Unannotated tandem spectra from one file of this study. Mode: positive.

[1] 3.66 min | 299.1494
idx	m/e	RA %
1	299.150	100

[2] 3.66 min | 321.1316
idx	m/e	RA %
1	321.132	100

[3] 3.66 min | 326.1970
idx	m/e	RA %
1	326.198	100

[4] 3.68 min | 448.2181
idx	m/e	RA %
1	448.218	100

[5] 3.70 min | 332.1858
idx	m/e	RA %
1	332.186	100

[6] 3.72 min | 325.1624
idx	m/e	RA %
1	325.162	100

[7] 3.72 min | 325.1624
idx	m/e	RA %
1	61.052	1
2	74.126	1
3	78.251	1
4	96.832	1
5	96.838	2
6	108.773	1
7	149.452	1
8	325.162	100

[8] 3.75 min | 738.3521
idx	m/e	RA %
1	738.352	100

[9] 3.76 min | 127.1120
idx	m/e	RA %
1	123.117	4
2	127.112	100

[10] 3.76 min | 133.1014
idx	m/e	RA %
1	133.101	100

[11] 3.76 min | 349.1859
idx	m/e	RA %
1	349.186	100

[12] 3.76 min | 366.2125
idx	m/e	RA %
1	366.212	100

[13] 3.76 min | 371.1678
idx	m/e	RA %
1	371.168	100

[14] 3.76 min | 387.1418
idx	m/e	RA %
1	387.142	100

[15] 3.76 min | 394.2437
idx	m/e	RA %
1	394.244	100

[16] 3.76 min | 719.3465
idx	m/e	RA %
1	719.346	100

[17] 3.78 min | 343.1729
idx	m/e	RA %
1	343.173	100

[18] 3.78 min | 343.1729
idx	m/e	RA %
1	343.173	100

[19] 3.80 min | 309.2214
idx	m/e	RA %
1	309.221	100

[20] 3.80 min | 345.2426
idx	m/e	RA %
1	345.243	100

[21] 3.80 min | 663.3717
idx	m/e	RA %
1	663.372	100

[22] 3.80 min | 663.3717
idx	m/e	RA %
1	116.038	6
2	127.986	5
3	261.250	6
4	663.372	100

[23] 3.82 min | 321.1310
idx	m/e	RA %
1	321.131	100

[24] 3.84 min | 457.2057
idx	m/e	RA %
1	457.205	100

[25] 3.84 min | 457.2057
idx	m/e	RA %
1	133.102	4
2	173.002	1
3	191.143	3
4	295.152	1
5	457.205	100

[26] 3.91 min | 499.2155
idx	m/e	RA %
1	499.216	100

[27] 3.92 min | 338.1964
idx	m/e	RA %
1	338.196	100

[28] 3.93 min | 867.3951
idx	m/e	RA %
1	867.395	100

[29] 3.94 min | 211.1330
idx	m/e	RA %
1	211.133	100

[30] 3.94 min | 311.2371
idx	m/e	RA %
1	309.227	14
2	311.237	100

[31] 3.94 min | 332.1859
idx	m/e	RA %
1	332.186	100

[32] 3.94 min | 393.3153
idx	m/e	RA %
1	393.315	100

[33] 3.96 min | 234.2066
idx	m/e	RA %
1	234.207	100

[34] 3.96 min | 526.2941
idx	m/e	RA %
1	526.294	100

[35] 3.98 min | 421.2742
idx	m/e	RA %
1	421.274	100

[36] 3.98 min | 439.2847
idx	m/e	RA %
1	439.285	100

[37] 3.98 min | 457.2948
idx	m/e	RA %
1	457.295	100

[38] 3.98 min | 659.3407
idx	m/e	RA %
1	659.341	100

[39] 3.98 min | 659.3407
idx	m/e	RA %
1	59.981	15
2	64.998	18
3	118.156	17
4	172.848	17
5	177.818	20
6	181.857	17
7	187.922	15
8	315.804	22
9	444.514	18
10	659.340	100

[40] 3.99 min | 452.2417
idx	m/e	RA %
1	452.241	100

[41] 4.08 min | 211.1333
idx	m/e	RA %
1	211.134	100

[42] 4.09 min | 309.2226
idx	m/e	RA %
1	309.223	100

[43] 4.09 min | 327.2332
idx	m/e	RA %
1	327.233	100

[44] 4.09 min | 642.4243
idx	m/e	RA %
1	642.424	100

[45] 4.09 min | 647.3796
idx	m/e	RA %
1	647.380	100

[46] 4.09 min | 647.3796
idx	m/e	RA %
1	72.004	4
2	87.110	4
3	91.126	4
4	224.950	4
5	285.132	5
6	495.587	4
7	505.705	5
8	618.315	4
9	647.380	100

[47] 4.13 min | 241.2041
idx	m/e	RA %
1	241.204	100

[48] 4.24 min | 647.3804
idx	m/e	RA %
1	647.378	100

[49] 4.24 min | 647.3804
idx	m/e	RA %
1	73.981	10
2	113.955	9
3	203.052	13
4	215.058	9
5	245.994	8
6	309.366	8
7	322.814	10
8	386.841	11
9	647.376	100

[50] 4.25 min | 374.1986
idx	m/e	RA %
1	374.200	100

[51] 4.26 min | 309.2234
idx	m/e	RA %
1	309.224	100

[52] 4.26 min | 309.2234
idx	m/e	RA %
1	155.087	14
2	157.103	49
3	183.119	6
4	195.118	7
5	197.134	5
6	209.134	9
7	249.167	5
8	251.182	15
9	291.213	17
10	309.224	100

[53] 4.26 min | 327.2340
idx	m/e	RA %
1	327.235	100

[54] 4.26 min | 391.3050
idx	m/e	RA %
1	391.305	100

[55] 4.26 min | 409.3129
idx	m/e	RA %
1	409.314	100

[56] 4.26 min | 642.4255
idx	m/e	RA %
1	642.427	100

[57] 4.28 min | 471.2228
idx	m/e	RA %
1	471.221	100

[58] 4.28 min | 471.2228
idx	m/e	RA %
1	66.911	2
2	134.021	2
3	278.017	2
4	310.812	2
5	471.221	100

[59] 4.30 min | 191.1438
idx	m/e	RA %
1	191.144	100

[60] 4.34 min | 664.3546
idx	m/e	RA %
1	664.354	100

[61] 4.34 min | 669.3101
idx	m/e	RA %
1	669.310	100

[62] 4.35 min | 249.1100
idx	m/e	RA %
1	249.110	100

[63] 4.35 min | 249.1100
idx	m/e	RA %
1	66.354	4
2	89.113	4
3	96.837	9
4	158.971	5
5	249.110	100

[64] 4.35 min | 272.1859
idx	m/e	RA %
1	272.186	100

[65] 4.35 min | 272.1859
idx	m/e	RA %
1	50.075	26
2	58.367	25
3	73.255	39
4	73.259	53
5	78.895	29
6	96.837	100
7	102.360	27
8	185.378	30

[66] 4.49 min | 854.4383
idx	m/e	RA %
1	854.438	100

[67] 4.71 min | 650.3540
idx	m/e	RA %
1	650.354	100

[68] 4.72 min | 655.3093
idx	m/e	RA %
1	655.309	100

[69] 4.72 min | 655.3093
idx	m/e	RA %
1	51.553	8
2	53.665	7
3	55.760	9
4	60.504	9
5	82.472	9
6	88.766	8
7	96.834	16
8	351.714	8
9	439.867	10
10	655.309	100

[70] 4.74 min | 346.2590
idx	m/e	RA %
1	342.264	3
2	346.259	100

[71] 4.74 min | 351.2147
idx	m/e	RA %
1	351.214	100

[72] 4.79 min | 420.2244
idx	m/e	RA %
1	420.225	100

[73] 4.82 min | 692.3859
idx	m/e	RA %
1	692.386	100

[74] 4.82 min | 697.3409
idx	m/e	RA %
1	697.341	100

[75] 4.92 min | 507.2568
idx	m/e	RA %
1	507.257	100

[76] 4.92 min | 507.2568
idx	m/e	RA %
1	93.962	6
2	251.125	16
3	411.217	7
4	507.255	100

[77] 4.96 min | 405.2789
idx	m/e	RA %
1	405.279	100

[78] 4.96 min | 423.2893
idx	m/e	RA %
1	423.289	100

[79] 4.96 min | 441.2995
idx	m/e	RA %
1	441.299	100

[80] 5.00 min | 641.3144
idx	m/e	RA %
1	641.314	100

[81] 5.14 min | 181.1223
idx	m/e	RA %
1	181.122	100

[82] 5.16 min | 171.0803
idx	m/e	RA %
1	171.080	100

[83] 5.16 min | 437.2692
idx	m/e	RA %
1	437.270	100

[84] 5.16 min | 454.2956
idx	m/e	RA %
1	454.296	100

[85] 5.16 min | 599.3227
idx	m/e	RA %
1	599.323	100

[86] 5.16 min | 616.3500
idx	m/e	RA %
1	616.350	100

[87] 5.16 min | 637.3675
idx	m/e	RA %
1	634.361	100
2	635.363	38

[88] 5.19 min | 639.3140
idx	m/e	RA %
1	639.314	100

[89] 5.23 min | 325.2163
idx	m/e	RA %
1	325.216	100

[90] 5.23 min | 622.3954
idx	m/e	RA %
1	622.395	100

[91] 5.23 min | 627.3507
idx	m/e	RA %
1	627.351	100

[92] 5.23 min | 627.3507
idx	m/e	RA %
1	203.052	8
2	285.131	12
3	287.684	6
4	518.077	6
5	627.350	100

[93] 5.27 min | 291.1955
idx	m/e	RA %
1	287.201	2
2	291.196	100

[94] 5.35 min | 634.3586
idx	m/e	RA %
1	634.359	100

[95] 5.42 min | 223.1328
idx	m/e	RA %
1	223.133	100

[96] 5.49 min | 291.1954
idx	m/e	RA %
1	287.201	1
2	291.196	100

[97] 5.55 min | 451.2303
idx	m/e	RA %
1	451.230	100

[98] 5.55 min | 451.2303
idx	m/e	RA %
1	149.939	2
2	236.245	2
3	278.938	2
4	289.805	2
5	329.877	2
6	379.432	2
7	386.975	2
8	395.167	7
9	451.230	100

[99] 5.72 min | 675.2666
idx	m/e	RA %
1	675.266	100

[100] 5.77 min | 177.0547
idx	m/e	RA %
1	177.055	100
